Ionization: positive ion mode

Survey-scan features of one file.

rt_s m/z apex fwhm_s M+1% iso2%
886 584.623 1.0e1 4 - -
887 965.541 3.0e1 12 - -
887 506.478 2.2e1 4 - -
887 588.562 1.6e1 3 - -
887 648.659 1.5e1 5 - -
887 101.968 1.1e1 5 - -
887 354.339 3.3e1 4 - -
887 604.591 2.1e1 4 - -
887 504.462 1.6e1 6 - -
888 639.135 3.4e1 5 - -
888 540.201 3.1e1 11 - -
888 568.590 2.0e1 8 - -
888 511.239 1.6e1 7 - -
888 110.023 1.9e1 13 - -
888 142.996 1.6e1 4 - -
889 610.628 1.7e1 8 - -
889 149.026 1.2e1 5 - -
889 182.193 1.1e1 8 - -
889 596.617 1.5e1 8 - -
889 498.505 1.3e1 3 - -
890 566.569 2.5e1 7 - -
890 680.700 9.1e0 6 - -
890 144.980 2.7e1 6 - -
890 580.578 2.2e1 5 - -
890 286.913 1.3e1 4 - -
891 524.512 2.7e1 6 - -
891 536.524 2.3e1 4 - -
891 270.599 2.0e1 4 - -
891 509.486 1.5e1 8 - -
891 572.521 1.4e1 4 - -
891 575.557 1.4e1 5 - -
891 660.639 1.3e1 2 - -
891 592.589 2.7e1 7 - -
891 581.567 9.1e0 8 - -
892 182.968 4.1e1 4 - -
892 622.624 2.0e1 3 - -
892 576.552 2.0e1 4 - -
892 468.456 1.8e1 4 - -
892 565.561 1.5e1 3 - -
892 586.535 1.0e1 5 - -
892 567.581 9.1e0 5 - -
892 115.965 2.7e1 11 - -
892 562.549 2.3e1 6 - -
892 602.574 1.8e1 5 - -
892 588.557 1.5e1 5 - -
892 518.475 1.5e1 4 - -
892 271.603 1.2e1 4 - -
892 100.960 1.1e1 8 - -
893 283.289 4.3e1 5 - -
893 244.892 2.2e1 5 - -
893 582.610 2.1e1 3 - -
893 484.279 1.2e1 6 - -
893 533.481 1.1e1 8 - -
893 502.460 9.3e0 3 - -
894 540.205 3.4e1 7 - -
894 526.543 2.0e1 5 53 -
894 556.492 9.6e0 4 - -
894 511.506 1.1e1 4 - -
895 483.282 3.7e1 4 - -
895 449.262 3.3e1 8 - -
895 534.515 2.8e1 4 - -
895 338.351 1.6e1 7 - -
895 453.789 1.5e1 6 - -
895 272.098 1.3e1 4 - -
895 544.493 1.2e1 6 - -
895 480.454 2.3e1 6 - -
895 525.529 1.2e1 3 - -
896 142.995 2.7e1 3 - -
896 606.594 2.5e1 3 - -
896 604.578 2.4e1 9 - -
896 622.635 1.9e1 3 - -
896 546.508 1.8e1 5 - -
896 662.656 1.6e1 7 - -
896 574.555 1.5e1 5 - -
896 542.560 1.5e1 5 - -
896 245.888 4.4e1 5 - -
896 284.922 2.9e1 7 - -
896 542.205 2.8e1 6 - -
896 548.522 2.7e1 14 - -
896 638.667 1.8e1 5 - -
896 492.455 1.8e1 4 - -
896 632.625 1.6e1 8 - -
896 110.019 1.6e1 3 - -
896 591.569 1.1e1 6 - -
897 522.506 2.7e1 13 - -
897 312.267 1.8e1 6 - -
897 623.633 1.6e1 10 - -
897 642.127 1.5e1 5 - -
897 586.525 1.4e1 3 - -
897 1023.471 1.2e1 8 - -
897 676.671 1.1e1 5 - -
897 510.507 2.5e1 9 - -
897 636.631 2.3e1 4 - -
897 291.618 1.5e1 6 - -
898 564.549 2.8e1 7 - -
898 678.680 1.7e1 4 - -
898 470.490 1.3e1 4 - -
898 595.597 1.2e1 3 - -
898 508.489 3.1e1 10 - -
898 536.515 3.1e1 6 - -
898 616.577 2.2e1 6 - -
898 663.672 1.4e1 5 - -
899 141.986 5.2e1 4 - -
899 506.263 3.3e1 10 - -
899 496.496 2.8e1 5 - -
899 466.433 1.6e1 5 - -
899 269.088 1.2e1 4 - -
899 528.559 1.1e1 3 - -
899 223.994 3.8e1 5 - -
899 483.269 2.8e1 5 - -
899 608.622 2.6e1 5 - -
899 509.494 2.2e1 4 - -
899 685.127 1.9e1 2 - -
899 590.560 1.9e1 6 - -
899 304.973 1.8e1 4 - -
899 635.641 1.8e1 3 - -
900 339.172 4.4e1 4 - -
900 565.559 1.6e1 5 - -
900 136.027 1.5e1 3 - -
900 631.562 1.0e1 6 - -
900 485.298 5.9e1 4 - -
900 543.215 4.4e1 5 - -
900 524.521 2.9e1 5 - -
900 580.593 2.8e1 9 - -
900 622.616 2.5e1 5 - -
900 534.514 2.4e1 4 - -
900 526.531 2.1e1 4 - -
900 263.244 1.9e1 4 - -
900 596.606 1.8e1 2 - -
900 433.240 1.7e1 4 - -
900 563.548 1.6e1 4 - -
900 591.578 1.5e1 4 - -
901 552.558 3.3e1 4 - -
901 548.531 2.8e1 4 - -
901 546.501 2.1e1 3 - -
901 100.963 1.8e1 4 - -
901 661.641 1.5e1 4 - -
901 536.528 3.0e1 4 - -
901 142.991 3.0e1 6 - -
901 566.568 2.5e1 4 - -
901 610.634 2.5e1 4 - -
901 636.649 2.5e1 4 - -
901 632.614 1.8e1 7 - -
901 609.611 1.5e1 5 - -
901 688.135 1.2e1 6 - -
902 101.074 4.8e1 17 - -
902 620.622 3.1e1 5 - -
902 538.212 1.5e1 7 - -
902 969.596 1.4e1 3 - -
902 605.595 1.3e1 8 - -
902 271.254 9.1e0 4 - -
902 564.559 3.0e1 9 - -
902 101.510 2.7e1 7 - -
902 512.516 2.0e1 4 - -
902 595.609 2.0e1 5 - -
902 532.496 1.8e1 4 - -
902 239.243 1.6e1 4 - -
902 490.443 1.4e1 10 - -
902 642.601 1.3e1 7 - -
902 495.488 1.0e1 4 - -
902 659.648 1.0e1 5 - -
903 223.990 4.1e1 10 - -
903 304.980 3.2e1 6 - -
903 614.562 1.9e1 6 - -
903 435.266 9.3e0 4 - -
903 282.285 4.4e1 8 - -
903 582.242 2.4e1 3 - -
903 526.539 2.2e1 7 - -
903 271.607 9.1e0 3 - -
904 538.539 3.1e1 6 - -
904 256.918 1.8e1 4 - -
904 600.550 1.7e1 5 - -
904 1023.490 1.1e1 4 - -
904 522.514 3.3e1 8 - -
904 496.485 3.0e1 11 - -
904 114.015 2.5e1 11 - -
904 506.480 2.4e1 14 - -
904 101.970 2.1e1 4 - -
904 498.492 1.5e1 4 - -
905 186.983 4.5e1 5 - -
905 245.892 4.3e1 5 - -
905 524.509 3.2e1 4 - -
905 313.921 2.6e1 4 - -
905 650.664 2.3e1 12 - -
905 660.638 1.9e1 3 - -
905 577.547 1.4e1 3 - -
905 641.148 2.8e1 5 - -
905 282.281 2.5e1 3 - -
905 241.885 2.1e1 3 - -
905 644.625 1.9e1 8 - -
905 684.164 1.8e1 5 - -
905 607.600 1.6e1 9 - -
905 483.269 1.4e1 3 - -
905 102.509 1.3e1 3 - -
906 550.539 3.0e1 2 - -
906 609.619 2.3e1 6 - -
906 674.671 2.2e1 8 - -
906 291.277 1.6e1 3 - -
906 535.510 1.3e1 6 - -
906 606.607 2.9e1 6 - -
906 546.509 2.7e1 8 - -
906 581.578 1.9e1 4 - -
906 1025.493 1.6e1 5 - -
906 125.975 1.2e1 4 - -
906 137.971 1.2e1 6 - -
907 449.277 5.4e1 9 - -
907 284.917 4.2e1 10 - -
907 624.645 2.5e1 9 - -
907 969.587 2.4e1 6 - -
907 591.563 2.2e1 4 - -
907 558.509 1.6e1 5 - -
907 610.625 3.1e1 5 - -
907 167.989 1.7e1 4 - -
907 103.964 1.3e1 3 - -
908 536.533 4.1e1 4 - -
908 620.610 3.5e1 7 49 -
908 522.506 3.5e1 4 - -
908 512.520 2.6e1 7 - -
908 110.020 2.5e1 14 - -
908 549.522 1.9e1 3 - -
908 685.167 1.4e1 4 - -
908 688.676 1.2e1 4 - -
908 315.280 1.2e1 9 - -
908 292.130 1.0e1 4 - -
908 552.543 3.2e1 5 - -
908 142.993 3.1e1 4 - -
908 520.486 2.7e1 5 - -
908 588.556 2.2e1 7 - -
908 638.653 1.8e1 5 - -
909 115.968 5.5e1 24 - -
909 510.501 4.1e1 5 - -
909 117.962 2.5e1 10 - -
909 529.259 1.9e1 5 - -
909 271.105 1.8e1 5 - -
909 991.551 3.0e1 5 - -
909 165.995 3.0e1 13 - -
909 468.282 2.3e1 3 - -
909 662.677 2.2e1 8 - -
909 521.505 1.8e1 4 - -
909 102.509 1.1e1 3 - -
910 223.994 3.9e1 8 - -
910 566.578 3.1e1 7 - -
910 687.131 2.9e1 6 - -
910 484.493 2.1e1 13 - -
910 992.575 1.9e1 7 - -
910 714.681 1.3e1 4 - -
910 989.540 1.3e1 3 - -
910 302.982 5.6e1 7 - -
910 449.270 5.3e1 30 - -
910 101.011 4.8e1 33 - -
910 606.598 3.9e1 5 - -
910 608.612 3.4e1 4 - -
910 715.203 2.6e1 6 - -
910 525.530 1.5e1 4 - -
910 561.536 1.4e1 5 - -
911 453.791 2.3e1 11 - -
911 535.505 1.7e1 4 - -
911 567.560 1.5e1 3 - -
911 564.548 4.3e1 9 - -
911 245.887 4.2e1 5 - -
911 594.606 3.0e1 13 - -
911 530.358 2.0e1 5 - -
911 518.485 1.8e1 3 - -
911 136.029 1.6e1 8 - -
912 113.518 2.4e1 6 - -
912 682.161 2.3e1 15 - -
912 687.156 2.3e1 5 - -
912 256.925 2.0e1 6 - -
912 659.650 1.2e1 4 - -
912 103.954 1.2e1 7 - -
912 145.959 5.3e1 35 - -
912 100.959 3.0e1 5 - -
913 542.216 4.7e1 13 - -
913 114.018 3.1e1 14 - -
913 633.614 1.8e1 3 - -
913 672.641 1.6e1 5 - -
913 689.695 1.2e1 3 - -
913 548.519 3.7e1 6 - -
913 538.535 3.7e1 9 - -
913 496.492 2.7e1 4 - -
913 480.454 1.9e1 5 - -
913 684.167 1.7e1 7 - -
913 466.268 1.7e1 3 - -
913 538.198 1.6e1 5 - -
913 592.270 1.4e1 3 - -
913 686.139 1.3e1 4 - -
913 167.993 9.8e0 7 - -
914 302.982 5.2e1 4 - -
914 539.200 3.3e1 4 - -
914 648.651 2.9e1 9 - -
914 146.984 2.6e1 20 - -
914 239.235 1.5e1 4 - -
914 617.582 1.3e1 4 - -
914 521.499 1.2e1 4 - -
914 147.950 1.1e1 7 - -
914 101.510 4.9e1 26 - -
914 622.633 3.8e1 4 - -
914 969.568 3.1e1 4 - -
914 117.962 2.3e1 3 - -
914 591.262 2.2e1 6 - -
914 547.504 1.8e1 8 - -
914 639.156 1.7e1 4 - -
914 1025.507 1.6e1 5 - -
914 642.139 1.5e1 5 - -
914 657.606 1.2e1 6 - -
915 223.996 4.4e1 4 - -
915 578.566 3.6e1 4 - -
915 610.619 3.4e1 6 - -
915 551.544 2.3e1 3 - -
915 157.000 1.9e1 5 - -
915 573.530 1.2e1 5 - -
915 601.564 1.1e1 7 - -
915 583.248 1.1e1 3 - -
915 566.570 4.1e1 5 - -
915 534.507 3.9e1 4 - -
915 536.518 3.9e1 13 - -
915 526.539 3.9e1 11 - -
915 520.492 3.1e1 21 - -
915 568.574 3.0e1 6 - -
915 628.561 2.5e1 5 - -
915 497.513 2.0e1 8 - -
915 635.633 1.7e1 5 - -
915 927.255 1.5e1 4 - -
915 555.573 1.5e1 6 - -
915 207.027 9.5e0 5 - -
916 644.608 2.2e1 8 - -
916 690.689 1.6e1 4 - -
916 685.133 1.1e1 4 - -
916 608.622 2.9e1 5 - -
916 609.630 2.2e1 8 - -
916 584.525 1.9e1 5 - -
916 504.459 1.7e1 12 - -
916 157.086 9.1e0 5 - -
917 136.025 2.2e1 7 - -
917 577.553 2.1e1 4 - -
917 569.592 1.9e1 5 - -
917 111.278 1.2e1 12 - -
917 108.517 9.1e0 6 - -
917 182.966 6.2e1 10 - -
917 592.583 4.7e1 8 43 -
917 606.609 4.2e1 9 - -
917 165.993 3.1e1 13 - -
917 494.481 2.6e1 5 - -
917 486.312 1.9e1 5 - -
917 641.139 1.7e1 3 - -
918 522.502 4.6e1 8 - -
918 539.213 4.1e1 7 - -
918 622.625 3.6e1 5 - -
918 596.622 3.6e1 11 - -
918 529.263 2.8e1 12 - -
918 117.965 2.8e1 9 - -
918 589.556 2.4e1 4 - -
918 110.967 1.0e1 3 - -
918 552.558 5.0e1 3 - -
918 186.988 4.8e1 3 - -
918 302.987 4.7e1 5 - -
918 580.583 4.3e1 3 - -
918 567.577 2.2e1 4 - -
918 556.179 1.1e1 3 - -
919 371.109 5.7e1 4 - -
919 245.885 4.5e1 9 - -
919 559.137 4.3e1 4 52 -
919 584.230 3.3e1 5 - -
919 484.500 2.2e1 5 - -
919 313.910 1.9e1 6 - -
919 103.960 1.7e1 11 - -
919 642.152 1.6e1 4 - -
919 182.191 1.2e1 8 - -
919 546.506 2.9e1 4 - -
919 512.532 2.6e1 3 - -
919 674.674 2.6e1 5 - -
919 572.526 2.4e1 12 - -
919 492.465 1.6e1 9 - -
919 670.631 1.6e1 4 - -
919 271.111 9.1e0 4 - -
920 564.557 4.9e1 5 - -
920 496.492 3.6e1 3 - -
920 520.501 3.1e1 12 - -
920 532.486 2.7e1 5 - -
920 563.544 2.1e1 6 - -
920 645.626 1.6e1 5 - -
920 241.893 1.3e1 6 - -
920 207.021 1.0e1 5 - -
920 548.528 4.7e1 18 - -
920 540.541 4.6e1 6 - -
920 560.515 3.5e1 7 - -
920 554.565 3.5e1 4 - -
920 138.985 3.0e1 6 - -
920 638.657 2.8e1 3 - -
920 537.525 2.1e1 4 - -
920 545.215 1.5e1 3 - -
920 450.394 1.4e1 6 - -
920 185.989 9.3e0 5 - -
920 530.477 9.1e0 4 - -
921 284.912 3.5e1 7 - -
921 581.581 2.6e1 4 - -
921 591.565 2.6e1 7 - -
921 480.446 2.0e1 2 - -
921 590.566 4.0e1 5 - -
921 636.635 3.7e1 5 - -
